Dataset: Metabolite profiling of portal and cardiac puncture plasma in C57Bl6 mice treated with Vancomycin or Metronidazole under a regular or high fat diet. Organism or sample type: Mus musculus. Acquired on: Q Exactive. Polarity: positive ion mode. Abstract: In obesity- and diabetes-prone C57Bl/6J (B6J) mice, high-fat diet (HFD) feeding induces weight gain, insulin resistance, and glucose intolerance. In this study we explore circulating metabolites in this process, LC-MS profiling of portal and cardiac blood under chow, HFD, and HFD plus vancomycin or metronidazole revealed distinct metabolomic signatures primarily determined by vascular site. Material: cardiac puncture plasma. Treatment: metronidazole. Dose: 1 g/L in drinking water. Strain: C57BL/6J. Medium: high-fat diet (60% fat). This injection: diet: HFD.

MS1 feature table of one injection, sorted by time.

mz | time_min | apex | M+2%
342.042 | 2.94 | 2.0e5 | -
444.054 | 2.94 | 3.1e5 | -
499.054 | 2.95 | 2.2e5 | -
446.051 | 2.95 | 3.6e5 | -
137.070 | 2.95 | 3.0e5 | -
369.185 | 2.95 | 2.3e5 | -
156.065 | 2.95 | 1.7e5 | -
448.048 | 2.96 | 2.3e5 | -
501.051 | 2.96 | 1.8e5 | -
99.043 | 2.96 | 3.4e5 | -
76.272 | 2.96 | 4.1e5 | -
337.173 | 2.96 | 3.3e5 | -
179.127 | 2.98 | 3.7e5 | -
81.033 | 3.00 | 3.3e5 | -
117.054 | 3.01 | 5.7e5 | -
713.060 | 3.01 | 5.7e5 | -
285.045 | 3.01 | 2.0e5 | -
246.078 | 3.01 | 3.9e5 | -
91.021 | 3.03 | 2.1e5 | -
86.096 | 3.03 | 4.6e5 | -
76.272 | 3.04 | 4.5e5 | -
336.050 | 3.04 | 3.0e5 | -
97.039 | 3.04 | 2.5e5 | -
160.132 | 3.04 | 2.1e5 | -
709.066 | 3.05 | 2.5e5 | -
131.117 | 3.06 | 6.9e5 | -
76.271 | 3.06 | 4.6e5 | -
74.096 | 3.06 | 5.4e5 | -
76.271 | 3.06 | 2.9e5 | -
114.037 | 3.07 | 6.2e5 | -
174.050 | 3.07 | 1.1e6 | -
348.125 | 3.07 | 2.3e5 | -
497.057 | 3.08 | 1.8e5 | -
426.318 | 3.09 | 1.6e6 | -
100.075 | 3.09 | 5.1e5 | -
270.187 | 3.09 | 2.6e5 | -
154.060 | 3.09 | 2.2e5 | -
386.197 | 3.10 | 2.0e5 | -
212.163 | 3.10 | 6.4e5 | -
427.322 | 3.10 | 4.3e5 | -
133.049 | 3.10 | 3.6e5 | -
115.038 | 3.10 | 1.9e5 | -
373.271 | 3.11 | 3.8e5 | -
171.050 | 3.11 | 3.0e5 | -
143.044 | 3.11 | 1.8e5 | -
269.184 | 3.12 | 1.7e6 | -
131.117 | 3.12 | 7.1e5 | -
203.076 | 3.12 | 5.9e5 | -
128.045 | 3.12 | 5.4e5 | -
287.214 | 3.12 | 4.6e5 | -
76.272 | 3.13 | 5.4e5 | -
208.096 | 3.13 | 3.8e5 | -
111.055 | 3.13 | 1.7e6 | -
347.121 | 3.13 | 1.2e6 | -
355.260 | 3.13 | 3.0e5 | -
100.075 | 3.16 | 1.2e6 | -
251.101 | 3.16 | 1.1e6 | -
76.271 | 3.17 | 5.1e5 | -
114.037 | 3.17 | 5.0e5 | -
144.981 | 3.19 | 4.5e5 | -
146.979 | 3.19 | 2.8e5 | -
144.065 | 3.19 | 3.1e5 | -
194.047 | 3.19 | 2.3e5 | -
331.268 | 3.20 | 2.2e5 | -
74.096 | 3.20 | 5.2e5 | -
100.075 | 3.21 | 1.4e6 | -
224.090 | 3.21 | 3.6e5 | -
76.384 | 3.21 | 2.0e5 | -
360.181 | 3.21 | 1.8e5 | -
142.085 | 3.22 | 2.4e5 | -
100.075 | 3.24 | 1.4e6 | -
668.453 | 3.24 | 3.6e5 | -
160.096 | 3.24 | 2.3e6 | -
146.080 | 3.24 | 4.5e5 | -
76.384 | 3.24 | 2.1e5 | -
100.075 | 3.25 | 1.3e6 | -
291.168 | 3.27 | 1.8e6 | 2
124.086 | 3.27 | 9.6e5 | -
223.153 | 3.27 | 6.3e5 | -
76.272 | 3.27 | 6.2e5 | -
669.456 | 3.27 | 1.7e5 | -
74.096 | 3.28 | 4.8e5 | -
708.445 | 3.29 | 3.4e5 | 13
731.521 | 3.31 | 4.1e5 | -
100.075 | 3.31 | 9.8e5 | -
74.351 | 3.32 | 2.5e5 | -
74.350 | 3.32 | 1.8e5 | -
732.523 | 3.32 | 1.7e5 | -
632.166 | 3.36 | 2.1e6 | 12
614.176 | 3.36 | 7.8e5 | -
653.152 | 3.36 | 6.6e5 | -
654.147 | 3.36 | 4.7e5 | -
74.350 | 3.36 | 3.7e5 | -
114.091 | 3.37 | 5.4e5 | -
657.198 | 3.37 | 3.4e5 | -
651.138 | 3.37 | 2.4e5 | -
619.158 | 3.37 | 2.2e5 | -
684.137 | 3.37 | 4.9e5 | -
100.075 | 3.38 | 7.6e5 | -
667.179 | 3.38 | 6.7e5 | -
700.132 | 3.38 | 4.3e5 | -
665.164 | 3.38 | 2.5e5 | -
652.148 | 3.38 | 1.7e6 | -
618.177 | 3.38 | 1.0e6 | -
673.176 | 3.38 | 2.9e5 | -
655.152 | 3.38 | 1.8e5 | -
114.091 | 3.39 | 6.1e5 | -
678.170 | 3.39 | 1.7e5 | -
668.143 | 3.39 | 1.8e6 | 26
685.168 | 3.39 | 1.0e6 | -
199.143 | 3.39 | 9.1e5 | -
74.351 | 3.39 | 4.0e5 | -
654.126 | 3.39 | 3.6e5 | 50
144.981 | 3.39 | 3.4e5 | -
611.245 | 3.39 | 3.3e5 | -
615.179 | 3.39 | 2.8e5 | -
775.216 | 3.40 | 2.4e5 | -
648.160 | 3.40 | 1.8e5 | -
100.075 | 3.40 | 6.4e5 | -
774.213 | 3.41 | 5.3e5 | -
686.171 | 3.41 | 4.2e5 | -
631.157 | 3.41 | 4.2e5 | -
74.060 | 3.41 | 2.2e5 | -
667.135 | 3.41 | 1.6e6 | -
687.166 | 3.41 | 3.7e5 | -
682.120 | 3.41 | 1.8e5 | -
790.208 | 3.41 | 1.7e5 | -
165.111 | 3.42 | 4.3e5 | -
674.129 | 3.43 | 2.3e5 | -
114.091 | 3.44 | 6.6e5 | -
669.130 | 3.45 | 3.5e5 | -
697.205 | 3.45 | 3.1e5 | -
666.126 | 3.46 | 3.6e5 | -
702.103 | 3.47 | 1.8e5 | -
703.134 | 3.49 | 4.6e5 | 68
650.132 | 3.49 | 3.4e5 | -
299.977 | 3.49 | 1.7e5 | -
208.063 | 3.52 | 5.4e5 | -
114.054 | 3.54 | 4.5e5 | -
132.065 | 3.54 | 4.1e5 | -
281.194 | 3.60 | 2.0e5 | -
188.065 | 3.60 | 1.4e6 | -
211.188 | 3.60 | 1.0e6 | -
181.032 | 3.61 | 6.0e5 | -
131.056 | 3.61 | 2.8e5 | -
146.979 | 3.62 | 1.9e5 | -
116.045 | 3.62 | 2.7e6 | -
231.071 | 3.62 | 2.2e6 | -
156.039 | 3.62 | 4.6e5 | -
199.045 | 3.62 | 3.8e5 | -
211.070 | 3.62 | 3.6e5 | -
157.071 | 3.63 | 2.2e5 | -
269.072 | 3.63 | 1.7e5 | -
160.054 | 3.64 | 5.0e5 | -
216.122 | 3.66 | 4.2e5 | -
121.067 | 3.68 | 2.7e5 | -
123.050 | 3.68 | 2.2e5 | -
129.065 | 3.69 | 1.9e6 | -
115.049 | 3.69 | 9.5e5 | -
250.986 | 3.69 | 4.4e5 | -
226.142 | 3.69 | 2.7e5 | -
214.105 | 3.69 | 2.4e5 | -
208.097 | 3.69 | 1.7e5 | -
275.104 | 3.70 | 3.0e5 | -
247.091 | 3.70 | 1.6e6 | -
123.050 | 3.71 | 2.4e5 | -
529.356 | 3.72 | 2.0e5 | -
124.052 | 3.72 | 2.8e5 | -
726.141 | 3.72 | 2.1e5 | -
115.049 | 3.73 | 9.1e5 | -
218.137 | 3.73 | 2.8e5 | -
248.094 | 3.73 | 1.7e5 | -
129.065 | 3.74 | 2.0e6 | -
130.049 | 3.74 | 1.8e6 | -
185.127 | 3.74 | 7.9e5 | -
158.080 | 3.74 | 2.9e5 | -
306.134 | 3.74 | 2.5e5 | -
147.075 | 3.75 | 2.1e6 | -
210.113 | 3.75 | 7.1e5 | -
193.087 | 3.75 | 5.3e5 | -
209.117 | 3.76 | 2.2e5 | -
330.134 | 3.76 | 2.2e5 | -
199.107 | 3.76 | 2.9e5 | -
314.085 | 3.79 | 4.3e5 | -
86.096 | 3.79 | 1.7e5 | -
313.089 | 3.79 | 2.3e5 | -
168.122 | 3.82 | 8.5e5 | -
132.065 | 3.82 | 3.3e5 | -
173.077 | 3.83 | 1.8e5 | -
162.075 | 3.84 | 3.1e5 | -
209.137 | 3.84 | 8.2e5 | -
152.099 | 3.84 | 2.6e5 | -
90.054 | 3.84 | 2.2e5 | -
159.075 | 3.84 | 1.8e5 | -
248.111 | 3.87 | 3.3e5 | -
230.101 | 3.88 | 7.2e5 | -
175.086 | 3.89 | 5.1e5 | -
133.085 | 3.89 | 2.5e5 | -
89.059 | 3.90 | 2.6e5 | -
86.059 | 3.91 | 1.8e5 | -
